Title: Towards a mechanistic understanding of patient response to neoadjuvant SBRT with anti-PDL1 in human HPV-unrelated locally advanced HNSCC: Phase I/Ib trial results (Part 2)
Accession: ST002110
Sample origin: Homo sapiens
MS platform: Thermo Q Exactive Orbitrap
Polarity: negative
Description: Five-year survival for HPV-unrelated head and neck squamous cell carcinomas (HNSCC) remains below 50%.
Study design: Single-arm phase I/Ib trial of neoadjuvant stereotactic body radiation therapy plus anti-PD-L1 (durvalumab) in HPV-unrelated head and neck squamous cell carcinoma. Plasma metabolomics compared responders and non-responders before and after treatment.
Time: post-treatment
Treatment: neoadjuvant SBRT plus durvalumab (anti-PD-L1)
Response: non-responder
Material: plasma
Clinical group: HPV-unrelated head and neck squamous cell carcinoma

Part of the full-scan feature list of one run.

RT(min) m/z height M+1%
1.72 263.104 5.5e5 12
1.72 137.023 2.4e5 -
1.73 203.082 9.4e6 11
1.73 172.990 8.6e6 6
1.73 271.070 4.4e5 -
1.74 224.061 6.5e6 22
1.74 212.002 4.9e6 8
1.74 179.056 1.7e6 -
1.74 238.077 1.3e6 22
1.74 345.155 1.1e6 19
1.74 225.069 8.0e5 24
1.74 225.059 4.8e5 26
1.74 142.065 3.7e5 -
1.74 153.018 2.5e5 -
1.74 213.112 2.0e5 -
1.74 246.075 1.9e5 -
1.74 83.024 2.3e6 -
1.74 103.013 1.1e6 -
1.74 121.028 9.5e5 8
1.74 116.927 9.1e5 -
1.74 150.055 8.0e5 7
1.74 109.039 5.2e5 -
1.74 91.029 3.5e5 7
1.74 86.023 3.4e5 -
1.74 311.666 3.3e5 37
1.74 97.039 3.3e5 6
1.74 82.028 3.1e5 -
1.74 256.155 2.7e5 -
1.74 124.050 2.5e5 -
1.74 178.066 2.3e5 17
1.74 188.951 2.1e5 -
1.74 186.055 2.1e5 -
1.74 157.122 2.1e5 -
1.75 187.006 1.1e8 7
1.75 263.628 2.3e6 25
1.75 254.623 1.9e6 30
1.75 203.001 1.2e6 9
1.75 107.048 1.1e6 -
1.75 79.955 6.1e5 -
1.75 206.942 3.2e5 -
1.75 279.614 3.1e5 -
1.75 270.171 3.0e5 -
1.75 288.619 2.9e5 25
1.75 230.996 2.8e5 -
1.75 528.263 2.8e5 24
1.75 115.075 2.5e5 -
1.75 185.074 2.4e5 -
1.75 158.118 2.3e5 -
1.75 157.086 7.1e5 9
1.75 168.988 4.7e5 -
1.75 188.006 3.1e5 -
1.75 212.979 2.0e5 -
1.76 199.006 9.4e5 -
1.76 255.631 7.7e5 30
1.76 202.987 4.1e5 6
1.76 217.002 2.8e5 5
1.77 245.048 3.8e6 10
1.77 174.955 8.0e5 3
1.77 188.971 5.6e5 4
1.77 91.029 2.9e5 -
1.77 171.102 7.7e5 9
1.77 283.025 7.2e5 14
1.77 231.123 2.8e5 -
1.77 413.200 2.6e5 -
1.77 217.017 2.0e5 -
1.78 464.301 8.2e5 26
1.78 221.081 4.4e5 14
1.79 240.978 3.0e7 7
1.79 161.021 1.1e6 7
1.79 159.102 7.7e5 8
1.79 448.306 4.0e5 30
1.79 214.144 5.4e5 11
1.79 180.102 3.3e5 -
1.79 248.079 2.1e5 18
1.80 229.053 4.7e6 11
1.80 239.077 4.6e6 4
1.80 285.083 2.7e6 8
1.80 299.099 1.2e6 9
1.80 185.117 6.3e5 10
1.80 299.044 5.1e5 -
1.80 367.158 4.0e6 21
1.80 215.128 5.3e5 11
1.80 240.077 3.2e5 19
1.80 471.127 2.3e5 -
1.81 397.205 4.1e5 23
1.82 369.174 2.7e6 20
1.82 275.054 3.7e5 4
1.82 241.086 4.1e6 17
1.82 448.306 1.2e6 26
1.84 228.160 7.9e5 12
1.84 188.071 2.7e5 -
1.85 227.128 3.8e5 13
1.86 173.117 6.3e5 9
1.86 519.223 9.7e5 30
1.86 540.330 7.6e5 28
1.86 554.346 4.2e5 30
1.86 568.362 3.6e5 30
1.86 134.893 3.5e5 -
1.86 582.378 2.2e5 31
1.87 144.044 8.6e5 8
1.87 165.040 4.1e5 -
1.87 241.144 2.8e5 14
1.88 221.121 1.9e6 9
1.88 229.144 7.7e5 12
1.88 207.105 5.5e5 9
1.89 242.176 7.3e6 14
1.89 449.254 2.3e5 -
1.92 307.158 1.2e6 14
1.92 277.184 6.9e5 13
1.92 265.148 1.0e7 13
1.92 297.153 6.8e5 16
1.92 187.133 4.5e5 12
1.92 619.289 1.9e5 35
1.94 291.200 2.4e5 16
1.95 279.163 1.4e6 13
1.95 243.160 1.2e6 15
1.96 309.174 1.4e6 14
1.96 267.124 6.1e5 14
1.96 170.072 7.9e6 12
1.96 185.096 3.3e6 14
1.96 169.065 2.8e6 -
1.96 158.036 1.9e6 11
1.96 229.086 1.6e6 15
1.96 353.200 5.9e5 17
1.96 724.419 3.1e5 46
1.96 173.060 2.6e5 10
1.96 175.075 2.0e5 11
1.97 293.179 1.7e6 15
1.97 554.346 1.6e6 29
1.97 540.330 1.5e6 28
1.97 325.184 1.0e6 19
1.97 323.190 4.7e5 16
1.97 397.226 3.1e5 -
1.97 335.190 2.1e5 -
1.99 339.200 5.5e5 20
1.99 367.216 2.7e5 -
2.00 337.205 2.2e5 -
2.00 321.210 1.9e5 -
2.02 161.021 4.4e5 -
2.02 566.346 2.3e5 32
2.02 580.362 2.2e5 30
2.05 239.059 4.0e5 -
2.06 143.106 2.8e5 7
2.13 157.122 8.2e5 -
2.13 103.016 2.8e5 -
2.18 100.998 6.9e5 -
2.18 103.016 3.8e5 -
2.18 149.046 3.6e5 8
2.18 150.030 2.0e5 -
2.19 107.035 1.0e6 -
2.21 171.138 3.3e5 -
2.21 140.024 2.0e5 -
2.23 90.008 3.1e6 4
2.23 92.024 2.1e6 4
2.23 93.008 1.6e6 4
2.23 122.035 1.5e6 5
2.23 108.019 1.5e6 4
2.23 116.024 1.3e6 7
2.23 117.019 1.3e6 5
2.23 65.013 1.1e6 5
2.23 99.018 9.5e5 -
2.23 104.024 7.2e5 -
2.23 118.040 7.2e5 6
2.23 66.008 6.0e5 -
2.23 91.029 5.8e5 -
2.23 102.008 5.1e5 -
2.23 103.016 5.1e5 -
2.23 80.000 4.9e5 -
2.23 97.003 4.8e5 -
2.23 89.013 4.6e5 -
2.23 107.011 4.3e5 -
2.23 107.024 3.7e5 -
2.23 95.024 3.6e5 -
2.23 121.027 3.5e5 -
2.23 65.997 3.4e5 -
2.23 138.030 2.7e5 -
2.23 106.003 2.5e5 -
2.23 121.014 2.4e5 -
2.23 109.003 2.1e5 -
2.23 110.035 2.1e5 -
2.23 68.013 2.0e5 -
2.24 131.035 3.5e6 7
2.24 147.030 2.5e6 6
2.24 120.019 2.0e6 5
2.24 124.014 1.4e6 5
2.24 141.019 1.3e6 7
2.24 143.035 1.0e6 7
2.24 170.046 9.7e5 7
2.24 157.051 9.6e5 -
2.24 159.030 9.1e5 7
2.24 134.035 8.8e5 7
2.24 145.014 8.7e5 7
2.24 156.030 8.3e5 7
2.24 118.003 7.6e5 5
2.24 155.035 7.0e5 8
2.24 174.041 6.9e5 -
2.24 142.015 6.6e5 -
2.24 133.014 6.5e5 6
2.24 132.019 6.3e5 6
2.24 161.046 6.3e5 8
